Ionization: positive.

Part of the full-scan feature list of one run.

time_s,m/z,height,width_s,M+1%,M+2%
1000,644.610,3.2e1,7,-,-
1000,619.592,2.5e1,8,-,-
1000,531.388,1.6e1,5,-,-
1000,638.650,3.6e1,3,-,-
1000,567.561,3.2e1,5,-,-
1000,424.352,1.7e1,3,-,-
1000,573.409,1.4e1,4,-,-
1001,652.661,3.7e1,4,-,-
1001,595.600,2.8e1,4,-,-
1001,443.328,2.5e1,11,-,-
1001,570.585,2.4e1,5,-,-
1001,653.655,2.1e1,3,-,-
1001,509.483,1.9e1,7,-,-
1001,566.561,5.0e1,6,-,-
1001,552.531,4.6e1,4,-,-
1001,485.367,3.0e1,4,-,-
1001,623.610,2.6e1,5,-,-
1001,670.639,1.6e1,6,-,-
1001,517.356,1.5e1,7,-,-
1001,527.434,1.3e1,5,-,-
1002,422.318,2.7e1,4,-,-
1002,522.502,2.4e1,5,-,-
1002,484.383,1.7e1,7,-,-
1003,588.540,4.2e1,16,-,-
1003,646.625,3.5e1,5,-,-
1003,605.570,2.8e1,6,-,-
1003,561.509,2.2e1,8,-,-
1003,590.558,4.6e1,8,-,-
1003,562.518,4.2e1,4,-,-
1003,617.576,3.0e1,5,-,-
1003,539.534,2.3e1,4,-,-
1003,705.506,2.0e1,5,-,-
1003,728.668,1.7e1,4,-,-
1003,149.928,8.1e0,3,-,-
1004,357.266,4.2e1,4,-,-
1004,548.515,3.0e1,5,-,-
1004,502.422,9.8e0,3,-,-
1004,540.538,3.7e1,9,-,-
1004,579.552,3.3e1,10,-,-
1004,401.280,3.3e1,4,-,-
